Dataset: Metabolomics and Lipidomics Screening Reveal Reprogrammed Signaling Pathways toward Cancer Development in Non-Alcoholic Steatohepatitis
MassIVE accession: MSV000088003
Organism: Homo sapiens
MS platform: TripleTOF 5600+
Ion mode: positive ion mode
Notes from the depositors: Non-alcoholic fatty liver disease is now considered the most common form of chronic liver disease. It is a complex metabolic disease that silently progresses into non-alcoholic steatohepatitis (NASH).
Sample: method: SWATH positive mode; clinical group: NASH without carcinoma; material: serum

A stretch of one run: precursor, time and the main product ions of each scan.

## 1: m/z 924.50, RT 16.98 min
<peaks>
499.2178,14
520.3399,5
523.2021,5
542.3250,27
543.3205,6
558.2897,100
559.3017,26
560.2949,16
582.2920,32
583.2894,9
584.2867,5
616.1721,10
627.5377,8
694.3481,5
740.3822,10
824.2963,6
903.5237,8
904.4678,13
906.2670,5
906.6619,9
907.2738,12
908.3508,5
910.6039,9
911.6414,7
912.5395,7
914.1827,5
914.5160,5
914.6011,5
915.4713,14
918.0015,5
920.4794,12
921.4172,6
922.5042,6
</peaks>

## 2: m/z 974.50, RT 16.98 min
<peaks>
478.2955,5
499.2245,11
520.3347,14
542.3182,26
543.3281,8
544.3214,5
558.2919,100
559.2955,30
560.3055,14
561.2991,7
566.3008,7
582.2902,24
583.2980,9
584.2905,12
822.2663,4
900.2074,4
920.2045,5
942.1516,5
952.2437,4
952.3898,5
953.4351,5
956.5163,4
958.1734,7
962.4983,6
963.5794,5
965.0987,5
965.5308,5
966.6246,4
967.5859,9
968.4857,5
970.5538,7
971.5804,10
972.0869,6
972.4524,5
972.5611,6
</peaks>

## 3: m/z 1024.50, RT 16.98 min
<peaks>
416.2203,6
499.2173,8
520.3394,67
521.3484,14
522.3500,7
542.3232,29
543.3167,13
544.3262,10
558.2952,100
559.3005,39
560.2958,16
566.3239,14
582.2937,35
583.3019,9
623.4291,9
1002.6459,8
1003.6385,7
1004.1320,6
1005.5958,6
1007.5806,6
1008.6184,10
1009.5471,8
1010.3528,7
1010.4423,11
1010.6729,6
1012.6174,8
1013.9021,6
1014.4601,7
1014.6712,7
1015.4215,7
1017.6243,7
1019.5818,8
1019.9682,7
1021.6144,8
1021.9446,6
1022.6241,15
</peaks>

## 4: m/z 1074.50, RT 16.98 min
<peaks>
499.2236,7
520.3389,19
542.3256,31
543.3287,10
544.3395,19
545.3434,5
558.2982,93
559.3002,28
560.2986,10
566.3256,11
567.3004,4
568.3302,4
582.2983,28
583.2960,8
584.2998,6
1051.6775,6
1052.5988,6
1057.5537,4
1058.6097,6
1058.8575,8
1059.5996,5
1059.9019,6
1060.6371,9
1061.6506,55
1062.1610,6
1062.6510,38
1063.1503,4
1063.6755,100
1064.6725,63
1065.6632,23
1066.6915,10
1067.6902,5
1068.6128,5
1069.5153,4
1071.6742,7
1072.5348,4
</peaks>

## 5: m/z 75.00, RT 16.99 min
<peaks>
53.0031,16
53.0417,5
55.0526,5
59.0503,100
60.0503,9
60.0808,5
61.0388,15
69.0462,23
72.0449,4
72.0800,6
</peaks>

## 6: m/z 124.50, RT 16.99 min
<peaks>
53.0391,3
55.0551,8
56.0511,9
57.0658,4
58.0667,81
59.0501,41
59.0732,21
60.0496,9
61.0308,3
65.0400,17
66.0384,4
67.0401,8
69.0686,3
70.0671,10
71.9422,8
72.0823,17
73.0664,14
77.0406,11
79.0547,5
83.0543,3
86.0976,3
89.0613,6
91.0554,6
92.0511,8
93.0582,7
94.0688,5
104.0644,5
105.0705,4
106.0653,6
108.0748,10
109.0778,3
114.0925,11
118.0872,100
120.0876,4
121.0332,13
122.0965,15
</peaks>

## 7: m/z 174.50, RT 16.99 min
<peaks>
65.0391,12
73.0637,17
77.0383,13
84.9578,11
89.0633,17
91.0547,14
102.0914,11
105.0719,13
107.0493,19
107.0794,19
115.0560,15
117.0593,16
128.0633,16
130.0711,14
131.0909,11
133.0701,11
135.0447,34
135.1021,23
143.0855,10
144.0830,15
149.0240,58
149.1180,19
150.0305,12
152.1423,12
157.0971,23
158.0956,14
158.1533,100
160.0984,12
161.0638,12
162.1129,25
163.0406,18
163.1200,10
169.0813,11
170.0947,21
171.1183,14
172.1056,12
</peaks>

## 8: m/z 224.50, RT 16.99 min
<peaks>
55.0533,15
57.0699,20
73.0638,21
91.0539,25
93.0682,29
119.0861,18
121.0631,13
129.0666,14
131.0823,25
133.0962,17
135.1143,15
141.0008,21
145.0968,16
149.0235,100
158.0311,13
159.0650,36
165.0546,50
173.0820,13
177.0523,27
177.1279,18
190.9970,17
193.1590,20
199.1215,14
203.0583,14
203.1383,13
205.1589,71
206.1633,15
207.1554,20
212.0650,15
214.0863,13
214.2543,15
217.1057,18
218.1038,19
219.1723,18
220.1823,42
222.1108,17
</peaks>

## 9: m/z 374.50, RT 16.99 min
<peaks>
59.0488,25
103.0761,22
112.8941,15
119.0506,17
129.0537,14
133.0955,15
135.1130,17
149.0232,68
173.1522,27
175.1341,21
192.1376,15
221.1185,22
293.2122,13
319.2310,15
327.2577,14
331.2579,14
333.2130,21
335.2210,15
341.1002,18
341.2888,13
349.2730,19
351.1964,33
353.2063,13
354.2838,31
357.2721,16
358.2842,15
361.3006,12
363.2655,21
365.1570,20
365.2907,100
366.1560,14
366.2944,36
367.1688,19
368.1611,30
371.2328,23
372.3063,20
</peaks>

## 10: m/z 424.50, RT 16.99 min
<peaks>
149.0237,21
207.0322,16
295.1016,17
326.3055,33
331.2585,20
337.2542,33
355.2629,75
357.2816,48
358.2840,23
369.2798,25
373.2722,32
391.2836,16
397.3051,37
399.2628,15
402.2729,19
403.2414,100
404.2463,26
405.2580,16
405.3054,16
406.2742,19
407.2870,15
408.3060,52
409.1737,26
409.3195,32
410.1487,18
410.3228,45
412.2782,23
413.2813,15
414.2855,25
415.2446,17
415.3168,16
416.2234,17
419.3257,18
420.3103,19
421.2895,18
422.3261,72
</peaks>

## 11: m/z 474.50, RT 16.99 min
<peaks>
57.0344,14
99.0812,16
147.0663,13
157.1221,48
159.1261,8
175.1358,10
184.0735,24
207.0355,10
215.1667,15
221.0816,16
295.1036,8
337.2728,44
338.2795,12
341.0182,33
342.0195,14
369.1278,8
427.3186,11
429.0860,21
430.0849,10
445.1145,36
445.3299,15
446.1240,19
447.1166,11
453.2015,9
455.2961,8
457.2341,14
459.1802,13
460.2798,24
461.3073,21
462.2943,11
463.2566,14
465.3459,100
466.3436,44
467.3484,20
468.3468,23
472.3102,8
</peaks>

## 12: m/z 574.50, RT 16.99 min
<peaks>
104.1062,20
184.0729,9
499.2206,44
500.2230,15
501.2224,7
507.2471,8
520.3397,8
523.2227,17
524.2223,6
557.2686,3
558.2935,100
559.2979,56
560.2959,32
561.2972,9
566.3222,15
567.3228,9
568.3384,35
569.3398,16
570.3475,4
</peaks>

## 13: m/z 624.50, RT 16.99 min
<peaks>
104.1066,12
221.0835,11
281.0533,8
327.2025,10
355.0704,43
356.0719,15
357.0661,11
483.2485,14
499.2261,16
542.3238,26
543.3187,15
544.3359,22
547.2233,14
558.2939,100
559.3004,31
560.2936,11
566.3311,17
582.3041,11
605.2668,10
606.2938,76
607.2932,38
608.2869,17
610.1833,63
611.1888,41
612.1803,24
613.1722,13
613.3054,12
614.1797,15
615.4379,13
616.1748,72
616.2543,21
616.4305,9
617.1782,35
617.4545,11
619.3770,21
622.3746,9
</peaks>

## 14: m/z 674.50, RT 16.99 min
<peaks>
133.0868,10
221.0851,10
227.2013,14
281.0482,10
341.0144,12
429.0959,22
430.0904,11
483.2508,11
499.2187,11
523.2271,12
542.3173,18
558.2920,72
559.2966,19
582.2890,33
583.2927,17
606.2964,15
616.1725,47
617.1808,26
653.2120,11
653.4122,20
654.4305,11
656.2317,22
659.2306,10
659.4064,18
660.3255,11
661.2844,100
662.2945,34
663.2916,16
663.3997,35
663.4445,10
664.4124,33
665.3998,25
666.3760,11
667.3020,10
667.3801,11
669.4708,10
</peaks>

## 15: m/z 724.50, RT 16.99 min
<peaks>
184.0756,24
227.2009,8
415.2519,12
499.2227,13
511.3786,8
542.3223,13
558.2883,100
559.3010,22
560.2997,13
582.2971,39
583.2944,8
655.1462,8
700.4363,8
701.3926,12
702.3685,7
703.2595,8
703.4193,12
704.3882,15
706.1639,10
706.3901,9
706.4698,7
707.4327,52
708.1503,7
708.2868,7
708.4440,30
709.1617,7
709.4513,10
710.4406,10
711.4156,13
712.2650,9
714.4190,11
718.3837,7
719.9501,11
722.3980,14
</peaks>

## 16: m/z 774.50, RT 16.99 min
<peaks>
184.0744,62
185.0778,4
227.2050,4
455.2560,3
499.2266,7
558.2972,29
559.3063,9
560.2929,4
582.3049,7
737.4458,4
738.4552,4
739.4724,4
751.4694,16
752.4731,10
753.4985,6
754.4653,4
755.3856,4
755.4404,5
756.5527,5
757.5590,5
758.2267,7
758.5730,100
759.2329,6
759.4089,4
759.5822,53
760.2145,5
760.5812,37
761.2195,5
761.5828,13
762.5954,5
766.1162,4
768.4926,5
768.6063,4
770.5059,4
</peaks>

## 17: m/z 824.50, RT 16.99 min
<peaks>
184.0734,28
499.2289,13
542.3198,23
554.1985,9
558.2973,100
559.2955,37
582.2969,24
758.5629,10
761.4627,14
762.4660,16
763.4447,13
800.4325,8
800.5453,13
801.5413,17
804.5674,13
805.5565,11
806.5724,40
807.5611,29
808.0176,9
808.5803,16
809.5822,11
810.6088,37
811.6010,21
812.6270,11
813.5084,13
814.5522,11
818.5126,9
818.5793,17
819.3557,10
819.4895,9
819.5869,22
820.5286,88
821.5262,38
822.5303,24
</peaks>

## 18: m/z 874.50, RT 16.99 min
<peaks>
499.2195,12
520.3409,11
521.3486,6
542.3268,34
543.3244,19
558.2994,100
559.3021,37
560.2975,10
566.3266,11
567.2982,7
582.3007,37
583.3196,8
586.2177,5
616.1765,5
796.5338,5
851.5134,8
852.4220,9
852.5444,6
853.0459,7
853.5363,5
854.0214,6
855.5495,5
856.5844,5
857.3323,6
857.9976,10
860.4242,5
861.4122,10
862.0322,5
862.4772,8
862.5881,9
864.5602,9
866.0509,8
867.3738,10
868.5000,7
868.6211,5
872.4779,6
</peaks>

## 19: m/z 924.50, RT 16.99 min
<peaks>
499.2217,9
520.3315,9
521.3300,5
523.2141,4
542.3209,30
543.3304,16
558.2948,100
559.2968,35
560.3076,13
582.2905,20
583.2971,11
606.3109,9
616.1926,5
627.5415,7
632.2364,6
724.3386,8
901.4268,6
902.2534,7
902.6561,12
904.5775,6
906.0534,10
906.2307,5
906.4408,5
906.5402,5
908.4886,7
909.2917,9
912.0040,9
913.2307,6
913.5551,6
913.9692,5
915.5334,5
916.5497,5
917.5328,6
918.5172,5
919.9003,6
922.0342,9
</peaks>

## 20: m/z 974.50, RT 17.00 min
<peaks>
499.2219,9
520.3480,15
542.3182,23
543.3201,7
558.2926,100
559.2959,41
560.2856,10
566.3216,14
582.2919,25
583.3188,6
584.3159,7
616.2089,10
694.3867,6
714.3809,7
844.2157,7
951.4420,16
952.5894,8
953.5730,12
956.1872,7
962.1143,6
962.5646,9
964.0593,6
964.4866,6
964.5526,6
965.5355,15
966.0159,6
966.5046,11
967.5803,6
967.6654,7
970.4521,8
971.5817,14
972.1245,10
972.5562,8
</peaks>

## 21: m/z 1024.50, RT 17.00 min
<peaks>
499.2169,7
520.3425,32
521.3520,13
542.3260,30
543.3301,10
544.3297,9
557.2766,6
558.2958,100
559.3007,29
560.3005,13
561.2996,6
566.3259,4
582.2904,27
583.3022,8
584.2839,5
972.1661,8
1000.5283,5
1003.5816,5
1004.2016,11
1004.5594,8
1006.6235,5
1007.5966,5
1008.1240,5
1008.6063,6
1009.5674,6
1012.5248,5
1012.6322,5
1014.6363,6
1017.4634,5
1018.6180,7
1021.5864,10
1022.5149,5
1022.6586,10
</peaks>

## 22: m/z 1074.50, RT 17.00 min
<peaks>
499.2216,5
520.3478,11
521.3534,6
542.3248,17
543.3341,7
544.3388,15
545.3495,5
558.2975,100
559.2991,33
560.2993,11
582.2964,38
583.2999,10
796.5330,7
1050.5472,6
1051.3804,9
1051.9155,5
1054.5790,7
1057.5129,9
1058.5864,6
1059.6906,6
1060.5952,5
1061.1981,5
1061.6510,49
1061.9706,6
1062.6515,50
1063.2776,5
1063.6779,91
1064.6740,69
1065.6721,22
1065.8334,6
1066.0199,6
1066.4303,6
1066.7145,11
1070.6089,11
1071.8744,6
</peaks>

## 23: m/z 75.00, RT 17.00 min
<peaks>
51.0224,7
53.0021,17
53.0380,7
59.0489,100
59.8575,4
60.0499,7
60.0805,13
61.0391,19
69.0436,20
70.0616,9
</peaks>

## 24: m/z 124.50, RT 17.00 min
<peaks>
55.0548,5
57.0718,5
58.0647,66
59.0489,34
59.0718,17
60.0459,4
61.0287,8
61.0646,5
62.9296,4
65.0373,18
70.0640,3
72.0814,11
73.0634,10
77.0378,7
78.0421,8
79.0393,3
79.0504,3
81.0696,13
82.0671,4
91.0540,10
92.0473,5
93.0548,7
100.0734,5
103.0564,5
105.0674,4
107.0838,4
108.0734,4
109.0106,5
114.0678,4
114.0889,5
116.0528,3
118.0849,100
119.0897,12
121.0283,22
122.0986,8
</peaks>

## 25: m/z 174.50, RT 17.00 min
<peaks>
57.0688,10
59.0486,13
73.0639,18
77.0368,10
79.0532,10
89.0577,11
91.0543,12
93.0653,12
105.0299,11
105.0700,14
107.0465,17
117.0671,15
128.0574,16
130.0653,13
132.0820,11
133.0630,27
135.0437,45
135.1111,21
141.0672,12
144.0806,12
149.0220,77
150.0255,17
151.1124,10
152.1398,17
158.0983,20
158.1527,100
161.0537,12
162.1085,19
163.0387,23
163.1250,27
165.0734,11
167.1131,18
168.0760,13
170.0947,15
171.0917,22
172.1074,14
</peaks>

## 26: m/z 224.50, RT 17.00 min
<peaks>
91.0510,16
93.0668,29
95.0858,16
111.0429,15
111.1153,14
117.0660,13
121.0619,15
123.0798,22
128.0600,15
129.0680,27
130.0695,14
140.9990,26
145.0993,18
149.0224,100
157.1006,16
158.0255,19
159.0643,53
161.0922,15
163.0414,14
165.0533,37
173.0811,25
178.1198,15
180.0820,13
201.1137,15
205.1037,13
205.1591,62
206.1666,24
207.0309,18
207.1508,14
213.1771,16
214.0887,16
217.1139,25
217.1631,19
219.1746,35
220.1791,27
222.1110,19
</peaks>

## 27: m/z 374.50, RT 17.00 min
<peaks>
59.0486,30
103.0760,25
114.8929,14
119.0477,15
129.0542,14
135.1068,12
147.0654,16
149.0219,47
173.1544,24
175.1342,35
192.1399,15
199.9215,19
266.9962,18
317.2258,12
319.2521,24
321.2472,21
331.2580,22
333.2078,13
341.0953,19
345.2669,21
351.2010,20
352.2911,13
354.2853,35
355.0904,37
355.2822,26
357.2747,14
359.2543,14
363.2912,17
365.1903,12
365.2893,100
366.2903,22
367.1491,13
367.1927,26
368.2289,19
371.2305,18
372.3083,17
</peaks>

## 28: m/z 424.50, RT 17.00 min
<peaks>
112.8948,20
133.0917,25
145.0989,25
159.1160,21
207.0307,27
221.0844,26
265.1989,23
295.1021,26
296.0930,23
326.3026,57
327.3085,21
337.2480,26
338.2490,21
339.2620,20
345.2392,21
355.2621,64
357.2765,100
358.2855,27
373.2655,31
389.2735,34
395.2995,29
397.3106,25
403.2419,75
404.2454,33
405.2367,22
405.2965,22
406.2672,26
408.3044,71
409.3145,50
410.3233,41
414.2745,23
415.2567,24
419.3107,31
421.2823,30
421.3388,20
422.3223,79
</peaks>

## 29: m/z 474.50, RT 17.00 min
<peaks>
57.0319,17
99.0792,15
147.0636,16
157.1211,55
184.0726,30
207.0317,12
215.1652,20
221.0848,21
337.2723,52
341.0154,34
427.3217,14
429.0843,29
430.0860,15
435.3024,12
445.1178,42
446.1240,24
447.1262,13
451.3017,17
453.2291,12
453.2853,12
454.3376,14
455.3031,13
456.2864,14
459.1795,12
460.2731,27
461.3093,16
463.3203,12
464.2885,23
465.2672,16
465.3445,100
466.3470,51
467.2272,13
468.2310,13
468.3442,41
469.3395,17
471.2799,13
</peaks>

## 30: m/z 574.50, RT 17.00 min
<peaks>
104.1069,20
184.0733,8
499.2222,45
500.2271,18
501.2182,7
507.2465,7
520.3406,5
523.2230,16
524.2300,4
550.3205,3
558.2953,100
559.3007,52
560.2985,28
561.3024,9
566.3217,17
567.3215,8
568.3401,32
569.3434,11
570.3475,4
</peaks>
